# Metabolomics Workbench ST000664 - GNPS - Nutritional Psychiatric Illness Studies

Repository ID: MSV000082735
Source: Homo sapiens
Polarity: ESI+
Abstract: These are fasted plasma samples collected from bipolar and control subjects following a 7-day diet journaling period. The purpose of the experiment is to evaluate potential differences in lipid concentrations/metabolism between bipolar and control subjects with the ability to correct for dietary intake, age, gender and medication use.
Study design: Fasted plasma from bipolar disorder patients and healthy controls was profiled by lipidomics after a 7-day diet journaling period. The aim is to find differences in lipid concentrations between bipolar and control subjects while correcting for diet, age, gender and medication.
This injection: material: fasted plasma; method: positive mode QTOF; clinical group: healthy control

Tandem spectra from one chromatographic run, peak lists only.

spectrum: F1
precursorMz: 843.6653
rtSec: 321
133.0884;2 177.1119;2 184.0740;4 191.1050;1 209.1176;2 262.2508;3 277.2150;5 321.2431;3 444.2161;11 447.2528;6
447.2720;2 471.3197;2 502.5165;1 503.2902;24 540.4635;3 559.3813;77 664.4708;6 701.5461;1 723.5350;7 723.5639;3
739.5071;50 740.3813;1 760.5045;1 781.4801;2 783.5151;2 783.5511;12 783.5817;4 785.5783;6 785.6069;3 826.6410;36
843.6562;100

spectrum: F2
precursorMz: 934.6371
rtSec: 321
219.1739;1 415.1743;9 471.2363;11 527.2994;18 563.2260;5 581.2363;11 583.3604;5 619.2883;6 637.2981;16 639.4215;4
675.3510;10 693.3610;21 731.4117;15 749.4246;32 787.4742;3 805.4832;12 843.5385;2 861.5443;5 899.6003;2 917.6174;1
934.6365;100

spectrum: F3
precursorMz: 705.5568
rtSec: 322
184.0719;100 185.0809;53 186.0790;80 187.0798;10 188.0863;12 596.5137;9 687.5894;5

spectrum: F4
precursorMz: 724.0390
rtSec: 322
86.0993;2 146.9816;3 280.2675;1 500.4829;5 518.4917;3 540.4749;87 541.4792;27 664.4657;100 665.4705;44 666.4772;2
721.2482;1 724.0450;6

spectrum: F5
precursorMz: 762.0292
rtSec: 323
124.9967;5 184.0725;56 185.0802;15 186.0864;4 445.2350;10 540.4669;25 664.4504;6 664.4730;4 665.4865;40 702.5159;21
703.5272;25 703.5623;100 723.5188;38 723.5480;25 724.5363;8 724.5599;13 731.5250;34 732.0353;38 760.0681;13 762.0365;49

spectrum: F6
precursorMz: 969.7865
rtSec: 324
59.0529;1 115.0708;1 117.0912;3 175.1312;8 233.1756;6 291.2210;6 349.2582;6 407.2950;4 407.3173;1 465.3367;4
465.3562;2 657.4774;100 845.4893;2 952.7662;30 955.5836;3 969.7951;90

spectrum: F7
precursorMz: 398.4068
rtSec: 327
59.0626;100 149.0228;1 256.9656;2 278.0340;2 319.1907;1 338.9701;4 340.3586;14 363.3490;1 381.2101;1 381.2296;1
381.3399;2 381.3716;2 398.4100;33

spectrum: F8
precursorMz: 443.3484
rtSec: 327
59.0627;2 81.0672;1 81.0736;1 97.1212;1 98.9883;2 109.1023;4 121.1028;2 123.1147;1 135.1305;3 139.0743;18
141.0769;1 149.1396;1 161.0945;3 205.1983;3 217.1269;1 219.1409;4 229.1201;2 247.1388;4 305.2805;4 320.2224;1
323.2221;1 339.0033;18 357.0036;1 361.2816;3 401.3402;1 408.2729;3 409.3673;1 425.3345;6 425.3599;4 443.3458;100

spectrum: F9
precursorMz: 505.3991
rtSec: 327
59.0625;43 125.0546;6 167.0695;16 181.0887;7 403.3488;36 417.3701;11 425.3644;15 445.3538;15 445.3716;28 488.2732;4
505.3919;100

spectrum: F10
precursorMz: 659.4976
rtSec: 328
69.0678;1 195.0394;1 262.2513;9 262.2749;1 280.2618;5 294.1552;2 500.4847;34 518.4935;100 598.4384;4 598.4575;5
599.3835;3 641.4745;10 641.5206;10

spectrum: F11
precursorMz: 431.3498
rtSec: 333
116.9680;20 134.9788;4 137.0589;2 149.0979;2 151.0751;7 152.9878;2 161.0579;2 163.1104;4 164.1199;3 165.0544;3
165.0930;11 166.0935;11 167.0704;31 167.0953;6 177.0899;3 184.0748;2 191.1033;5 192.1093;3 193.0843;4 195.0357;76
203.1104;3 207.0988;3 207.1313;2 217.1223;2 235.1368;3 237.0827;100 319.2369;2 361.2774;3 403.3353;3 403.3620;2
413.1074;2 413.3389;6 413.3609;5

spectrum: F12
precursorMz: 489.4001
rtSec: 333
59.0631;20 127.0738;1 157.1034;1 167.0681;2 193.1012;1 195.0382;10 237.0840;17 253.0914;1 295.1343;3 295.1752;4
338.2787;1 431.0974;4 431.1057;1 431.3607;7 475.1692;2 487.8632;2 489.4031;100

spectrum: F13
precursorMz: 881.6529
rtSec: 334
184.0750;2 304.0205;1 431.3700;1 467.3736;1 500.3315;1 502.3269;2 556.5372;2 557.5304;1 602.5099;1 603.2642;1
698.5800;16 698.6514;1 711.5317;2 718.3942;2 718.4361;1 737.4564;2 752.4814;1 760.4100;1 760.4644;1 781.5207;1
782.5591;4 796.5201;5 796.5615;3 796.5854;1 802.5302;3 821.5150;8 822.5701;30 823.5745;2 823.6636;1 828.5699;1
837.5009;1 837.5218;1 846.5659;1 864.5797;2 878.9466;1 881.6432;100

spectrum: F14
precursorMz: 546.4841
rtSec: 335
83.0876;2 100.1133;63 100.9008;1 195.0280;1 195.0418;2 209.1135;1 311.3156;1 466.4154;1 504.3451;2 511.4294;5
511.4473;2 528.3461;5 546.4787;100

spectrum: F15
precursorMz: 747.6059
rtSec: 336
125.0030;1 184.0735;47 469.3323;1 469.3696;2 689.5547;41 689.6088;1 729.5606;2 745.1696;1 747.5972;100

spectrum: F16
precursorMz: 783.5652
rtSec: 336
125.0001;2 184.0726;14 185.0638;1 185.0776;3 186.0768;2 187.0829;1 540.4796;1 664.4538;1 686.5508;1 723.5378;6
781.0359;1 783.5652;100

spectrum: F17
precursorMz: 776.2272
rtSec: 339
147.0621;2 184.0728;7 185.0764;2 207.0329;2 207.0425;1 221.0830;2 223.0634;7 266.9992;7 281.0514;16 297.0827;7
299.0507;1 315.0971;1 341.0184;16 355.0708;42 359.0310;2 371.1021;36 389.1087;2 415.0387;3 429.0930;16 445.1167;19
445.1405;3 503.1065;12 519.1448;4 519.1720;2 537.1284;1 593.4541;18 717.4459;12 717.4932;2 725.5485;2 730.5353;4
741.1469;1 741.1884;11 741.2211;2 749.5408;1 754.5238;2 776.2316;100

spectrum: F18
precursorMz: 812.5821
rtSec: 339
184.0740;19 450.3097;1 502.3165;1 619.0017;2 626.5267;4 627.5217;16 627.5692;1 693.4623;1 752.4997;1 752.5248;2
753.5341;2 754.5348;100 794.5550;1 794.6294;2 795.5358;2

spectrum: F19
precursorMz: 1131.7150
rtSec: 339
165.0906;1 299.1366;3 429.3700;40 431.3961;1 582.2440;1 583.2559;8 583.2805;1 584.2637;51 585.2584;1 741.5740;1
749.5432;1 752.5214;1 753.5231;4 1013.5746;2 1013.6163;19 1013.6757;7 1046.6276;1 1046.6664;1 1069.4718;1 1101.5576;2
1131.7069;100

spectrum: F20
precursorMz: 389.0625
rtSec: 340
116.9685;31 134.9796;5 152.9907;2 195.0371;100 329.0064;2 371.0533;21 389.0657;5

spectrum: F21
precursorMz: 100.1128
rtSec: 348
53.0421;4 55.0574;100 55.0866;1 83.0879;71 100.1137;59

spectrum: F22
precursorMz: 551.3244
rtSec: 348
195.0331;2 207.0372;8 327.0741;26 383.1428;43 439.1966;100 495.2605;75 551.3190;90

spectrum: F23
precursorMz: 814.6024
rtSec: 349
184.0727;14 756.5509;100 814.6008;20

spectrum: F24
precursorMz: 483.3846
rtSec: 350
89.0602;3 99.0256;5 117.0360;35 133.0892;13 177.1136;3 199.1180;2 283.1798;15 284.1812;8 427.3619;2 466.3867;5
483.3869;100

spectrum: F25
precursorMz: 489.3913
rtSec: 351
116.9676;9 177.0829;6 177.0932;29 237.0822;29 429.3656;100

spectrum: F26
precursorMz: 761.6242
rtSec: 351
184.0733;33 685.5635;2 701.3281;1 703.5729;100 761.6249;14

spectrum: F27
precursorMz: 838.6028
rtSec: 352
184.0728;13 780.5507;100 838.6019;16

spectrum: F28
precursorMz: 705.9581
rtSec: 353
86.0981;2 125.0001;4 184.0739;100 185.0766;31 186.0779;14 687.5648;4 703.3284;3

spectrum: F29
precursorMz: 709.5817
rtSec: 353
125.0099;1 184.0733;5 185.0742;2 186.0769;2 496.5058;6 524.8434;1 526.5183;16 627.9167;2 650.5119;23 650.5394;5
709.5823;100

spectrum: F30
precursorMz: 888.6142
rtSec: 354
184.0737;12 342.3166;1 627.5324;5 628.5423;18 806.5463;2 806.5806;1 827.9156;1 830.5632;100 888.6188;11

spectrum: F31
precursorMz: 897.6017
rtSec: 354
184.0735;20 703.5713;100 897.5969;18

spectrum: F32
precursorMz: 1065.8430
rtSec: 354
184.0750;17 542.4821;4 542.5068;2 666.4797;16 667.5013;1 703.5716;100 704.5544;5 704.6041;2 725.5540;76 725.6129;2
726.5327;3 886.6477;2 1065.8452;32

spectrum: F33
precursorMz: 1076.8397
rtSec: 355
542.4852;11 666.4796;31 725.5560;100 725.6064;4 726.5423;3 806.5576;4 1076.8408;55

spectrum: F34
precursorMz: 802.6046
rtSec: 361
184.0735;16 619.4702;3 743.4583;3 744.5525;100 782.5760;2

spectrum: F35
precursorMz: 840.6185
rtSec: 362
184.0740;12 780.0589;1 782.5660;100 840.6186;15

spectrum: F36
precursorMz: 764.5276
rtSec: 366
184.0732;11 337.2710;6 339.2883;1 579.5325;4 623.4993;82 706.5482;10 764.5318;100

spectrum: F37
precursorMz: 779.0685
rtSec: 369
146.9801;4 184.0736;66 525.0079;5 544.5163;5 545.4922;3 568.4910;7 596.4839;5 645.4635;14 668.4820;5 669.5078;5
692.4892;15 719.4590;6 719.4931;6 720.4438;5 720.4888;9 727.5616;21 727.6091;3 728.5612;10 728.5942;6 729.5604;13
729.5918;20 729.6197;8 730.5969;3 732.5010;4 732.5418;37 732.5703;16 733.5583;100 733.6365;3 734.5197;8 734.5512;27
751.5546;29 751.5851;13 751.6081;6 769.4893;9 770.4663;10 779.0717;8

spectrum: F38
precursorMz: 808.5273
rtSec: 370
86.0978;2 125.0002;5 184.0736;100 185.0764;39 186.0775;16 805.9814;13

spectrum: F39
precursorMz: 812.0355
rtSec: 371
125.0011;3 127.0018;1 145.1060;2 184.0758;32 185.0760;12 186.0822;6 187.0958;1 341.3084;15 361.2709;2 550.4703;3
618.0088;10 623.5179;5 627.5298;100 627.5762;7 629.5236;2 751.5591;2 753.4872;9 795.6229;3 800.5809;5 806.5490;3
806.5940;4 807.5562;2

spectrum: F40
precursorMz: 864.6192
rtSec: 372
184.0741;11 803.9852;1 806.5647;100 864.6182;13
